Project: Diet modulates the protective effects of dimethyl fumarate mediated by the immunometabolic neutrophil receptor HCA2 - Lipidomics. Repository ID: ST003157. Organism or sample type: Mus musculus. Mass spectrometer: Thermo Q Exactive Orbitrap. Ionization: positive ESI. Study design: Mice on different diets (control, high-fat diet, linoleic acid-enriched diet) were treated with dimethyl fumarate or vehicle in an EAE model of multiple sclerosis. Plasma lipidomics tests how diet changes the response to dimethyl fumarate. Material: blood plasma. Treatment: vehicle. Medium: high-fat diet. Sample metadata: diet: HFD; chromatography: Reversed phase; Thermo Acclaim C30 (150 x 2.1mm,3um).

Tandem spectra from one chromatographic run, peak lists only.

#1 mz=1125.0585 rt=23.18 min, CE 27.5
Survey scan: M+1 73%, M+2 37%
91.950: 1000
827.789: 649
601.517: 640
825.764: 615
240.969: 595
226.953: 507
81.070: 457
95.086: 449
97.102: 436
91.956: 379
469.181: 357
307.832: 353
722.350: 352
444.928: 330
256.812: 328
109.102: 324
236.249: 317
177.990: 308
170.135: 286

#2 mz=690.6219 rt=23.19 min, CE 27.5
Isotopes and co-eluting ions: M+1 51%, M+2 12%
91.950: 1000
91.955: 439
107.105: 360
152.176: 352
87.056: 351
85.989: 321

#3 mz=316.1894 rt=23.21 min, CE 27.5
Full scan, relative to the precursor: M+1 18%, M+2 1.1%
316.189: 1000
256.263: 44
260.125: 35
218.963: 27
164.866: 25
91.955: 25
143.973: 24
78.915: 22
115.933: 21
59.055: 20

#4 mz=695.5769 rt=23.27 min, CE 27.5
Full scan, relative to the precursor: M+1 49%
327.231: 1000
91.951: 583
562.025: 369
695.575: 313
353.426: 303
62.915: 287
577.978: 286
606.806: 284
689.303: 284
164.193: 275
204.884: 259
245.305: 242
51.925: 218

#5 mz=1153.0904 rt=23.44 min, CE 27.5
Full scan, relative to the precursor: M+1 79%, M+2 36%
91.952: 1000
601.520: 252
853.801: 234
740.153: 189
977.246: 186
411.493: 177
561.284: 173
682.685: 171
112.140: 170
81.070: 169
489.498: 167
221.746: 163
737.967: 162
316.179: 160
240.967: 156
188.834: 153

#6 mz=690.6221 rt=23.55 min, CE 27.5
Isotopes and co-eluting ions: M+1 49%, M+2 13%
91.952: 1000
555.195: 397
505.384: 384
398.164: 371

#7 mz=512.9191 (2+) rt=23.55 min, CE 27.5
91.954: 1000
419.880: 651
91.948: 646
120.296: 586
551.169: 555
110.997: 551
412.244: 537
313.797: 511
133.014: 504
106.713: 501
294.813: 499
128.379: 492
110.412: 459
72.498: 445

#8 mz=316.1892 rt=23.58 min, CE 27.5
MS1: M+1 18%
316.189: 1000
91.951: 48
259.120: 47
260.127: 44
310.184: 30

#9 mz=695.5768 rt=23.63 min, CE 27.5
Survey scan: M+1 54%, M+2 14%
327.229: 1000
695.570: 578
91.953: 484
91.948: 372
587.409: 248
469.842: 236
586.661: 228
52.040: 194
158.844: 191

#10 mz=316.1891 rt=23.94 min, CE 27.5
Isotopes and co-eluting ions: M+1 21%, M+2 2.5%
316.189: 1000
91.953: 56
260.128: 50
91.948: 46
256.262: 28
141.858: 28
278.895: 25
80.902: 23

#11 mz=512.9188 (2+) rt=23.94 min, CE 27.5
91.951: 1000
635.886: 448
510.091: 422
93.707: 405
210.686: 404
73.302: 383
214.233: 366
238.282: 363
130.029: 356
114.884: 327

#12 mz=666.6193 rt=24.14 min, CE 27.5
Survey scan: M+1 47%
91.953: 1000
461.215: 285
493.287: 259
246.783: 249
607.169: 244

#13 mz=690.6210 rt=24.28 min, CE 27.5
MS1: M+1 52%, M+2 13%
91.952: 1000
122.847: 513
260.156: 509
417.164: 493
483.260: 465
52.020: 350

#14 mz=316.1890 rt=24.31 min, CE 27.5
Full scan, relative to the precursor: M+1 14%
316.189: 1000
91.950: 48
256.263: 41
99.132: 32
208.035: 28
244.219: 28
77.028: 25

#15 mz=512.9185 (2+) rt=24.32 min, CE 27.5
91.951: 1000
766.980: 483
543.063: 446
801.617: 438
579.852: 429
635.835: 409
529.456: 398
256.555: 396
173.151: 382
96.746: 353
268.382: 352
111.578: 302

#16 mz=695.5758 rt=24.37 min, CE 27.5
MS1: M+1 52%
327.231: 1000
695.573: 625
91.953: 535
208.212: 211
418.005: 192
185.842: 184
56.977: 171
90.034: 167

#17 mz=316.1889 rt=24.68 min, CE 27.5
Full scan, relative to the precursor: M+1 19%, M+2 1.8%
316.189: 1000
91.951: 73
256.265: 62
260.126: 39
312.050: 34
148.081: 30
80.103: 23
55.940: 22

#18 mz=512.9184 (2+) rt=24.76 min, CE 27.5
91.949: 1000
933.422: 721
91.954: 539
712.946: 528
75.879: 509
116.728: 476
493.134: 470
146.159: 465
90.977: 463
89.060: 447
89.636: 390
79.560: 370

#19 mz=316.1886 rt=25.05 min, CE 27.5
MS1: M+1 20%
316.189: 1000
91.949: 45
256.265: 42
260.126: 39
138.087: 35
91.954: 30
168.988: 30
57.990: 25

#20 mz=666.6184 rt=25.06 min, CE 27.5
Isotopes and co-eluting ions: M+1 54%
91.954: 1000
91.948: 596
621.768: 348
213.287: 322
121.430: 301
105.650: 298
85.848: 265

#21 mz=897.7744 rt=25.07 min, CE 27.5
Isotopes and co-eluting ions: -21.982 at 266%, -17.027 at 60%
91.951: 1000
148.222: 287
614.431: 268
163.806: 249

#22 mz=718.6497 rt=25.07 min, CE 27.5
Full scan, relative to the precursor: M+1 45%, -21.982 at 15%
91.953: 1000
707.619: 327
73.901: 292
166.127: 286
104.895: 282
154.078: 254
55.002: 247

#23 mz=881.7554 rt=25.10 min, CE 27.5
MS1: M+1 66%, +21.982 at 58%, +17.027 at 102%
91.955: 1000
91.949: 889
881.759: 564
796.112: 556
372.116: 544
601.693: 534
98.004: 480

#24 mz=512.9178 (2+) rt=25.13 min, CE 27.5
91.953: 1000
866.557: 668
91.948: 586
550.505: 515
143.618: 478
130.004: 465
89.155: 450
80.930: 448
194.011: 444

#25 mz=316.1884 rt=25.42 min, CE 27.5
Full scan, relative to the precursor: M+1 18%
316.189: 1000
91.950: 52
256.265: 47
157.942: 28

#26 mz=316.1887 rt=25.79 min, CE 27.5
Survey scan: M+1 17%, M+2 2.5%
316.190: 1000
260.126: 65
256.265: 52
91.952: 51
179.863: 31
105.877: 30
116.111: 28
62.921: 22
57.963: 22

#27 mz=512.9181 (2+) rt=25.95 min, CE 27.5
91.951: 1000
823.273: 419
844.704: 393
418.948: 357
344.603: 350
437.595: 340
109.767: 337
98.870: 324
442.333: 321
407.242: 318
201.279: 316
106.495: 310

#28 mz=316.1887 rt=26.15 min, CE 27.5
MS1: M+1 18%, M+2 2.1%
316.189: 1000
91.953: 38
256.264: 36
180.013: 26
58.900: 26
78.103: 25
58.897: 24

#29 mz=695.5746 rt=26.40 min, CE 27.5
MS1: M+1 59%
91.952: 1000
327.230: 459
576.232: 307
570.753: 284
157.191: 270
139.134: 250
134.092: 235

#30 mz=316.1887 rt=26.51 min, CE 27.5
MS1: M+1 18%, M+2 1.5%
316.189: 1000
91.952: 52
256.265: 42
260.128: 34
118.050: 30
57.994: 30

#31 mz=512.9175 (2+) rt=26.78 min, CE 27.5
91.950: 1000
859.169: 683
545.810: 656
158.966: 600
569.542: 579
185.656: 558
80.929: 552
247.772: 532
590.280: 529
119.597: 473
98.451: 457
81.032: 456

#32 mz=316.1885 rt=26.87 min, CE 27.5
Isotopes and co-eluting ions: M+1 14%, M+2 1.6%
316.189: 1000
256.265: 59
91.951: 45
260.127: 38

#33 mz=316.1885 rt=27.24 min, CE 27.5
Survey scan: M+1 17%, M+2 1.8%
316.189: 1000
91.949: 45
262.901: 34
140.943: 31
158.206: 29

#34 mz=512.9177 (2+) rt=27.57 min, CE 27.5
91.953: 1000
91.948: 694
468.447: 603
157.750: 570
874.043: 543
313.024: 451
95.085: 431
185.778: 428
81.711: 385

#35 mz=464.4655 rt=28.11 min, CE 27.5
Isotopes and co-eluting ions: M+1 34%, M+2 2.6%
464.465: 1000
91.953: 212
257.898: 95
306.157: 91
122.120: 88
190.143: 82
52.963: 75

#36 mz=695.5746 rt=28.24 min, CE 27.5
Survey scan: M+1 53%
91.949: 1000
317.101: 397
224.041: 368
631.329: 366
637.835: 345
359.930: 326
639.370: 310
378.704: 291
448.719: 291
106.113: 260
53.940: 230

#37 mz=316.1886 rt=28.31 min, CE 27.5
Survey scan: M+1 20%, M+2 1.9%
316.189: 1000
256.263: 43
91.951: 42
150.830: 34
112.040: 31

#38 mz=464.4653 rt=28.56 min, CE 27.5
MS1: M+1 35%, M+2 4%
464.466: 1000
91.950: 175
123.126: 107
251.302: 98
139.035: 92
378.962: 91

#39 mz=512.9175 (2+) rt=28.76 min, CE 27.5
91.954: 1000
756.075: 961
240.968: 938
317.173: 853
181.118: 842
91.949: 836
150.556: 827
190.051: 724
137.099: 723

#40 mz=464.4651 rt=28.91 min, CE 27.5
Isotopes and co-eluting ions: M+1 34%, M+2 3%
464.466: 1000
91.952: 137
455.097: 76
168.905: 73

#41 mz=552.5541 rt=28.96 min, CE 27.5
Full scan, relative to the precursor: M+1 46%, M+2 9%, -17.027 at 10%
492.497: 1000
91.951: 34

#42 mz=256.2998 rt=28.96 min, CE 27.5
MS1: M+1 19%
256.301: 1000
60.081: 14

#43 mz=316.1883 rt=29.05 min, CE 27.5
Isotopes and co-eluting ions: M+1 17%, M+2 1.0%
316.189: 1000
91.952: 74
256.265: 67
244.037: 36
63.896: 32
62.913: 26

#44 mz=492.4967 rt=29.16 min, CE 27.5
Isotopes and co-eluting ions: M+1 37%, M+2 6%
492.497: 1000
91.949: 110
91.954: 91
169.942: 77
367.963: 73
308.183: 68
146.008: 65

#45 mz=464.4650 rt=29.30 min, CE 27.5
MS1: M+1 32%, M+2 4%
464.466: 1000
91.949: 97
91.954: 92
105.031: 62
297.293: 62

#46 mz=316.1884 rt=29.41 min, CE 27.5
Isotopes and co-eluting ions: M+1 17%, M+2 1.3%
316.189: 1000
256.265: 63
91.951: 47
260.127: 38
163.078: 28
165.906: 28

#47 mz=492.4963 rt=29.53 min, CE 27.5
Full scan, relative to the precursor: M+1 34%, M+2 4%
492.497: 1000
91.952: 228

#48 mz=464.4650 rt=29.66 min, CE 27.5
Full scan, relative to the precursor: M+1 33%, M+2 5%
464.466: 1000
91.950: 178
398.718: 94
91.955: 86
298.016: 85
375.720: 83
89.976: 80
426.899: 76
307.702: 75
138.876: 74

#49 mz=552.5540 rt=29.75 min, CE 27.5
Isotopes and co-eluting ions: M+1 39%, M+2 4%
492.497: 1000
91.950: 68
492.569: 44

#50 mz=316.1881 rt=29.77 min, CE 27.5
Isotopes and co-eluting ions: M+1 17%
316.189: 1000
91.953: 53
256.264: 31
229.897: 30
213.125: 29
231.840: 28
75.057: 26

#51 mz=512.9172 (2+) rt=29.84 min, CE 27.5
91.953: 1000
755.073: 683
911.709: 643
80.133: 579
218.650: 557
229.168: 554
101.381: 544
116.534: 542
74.006: 512
285.803: 511
91.185: 494
84.530: 448
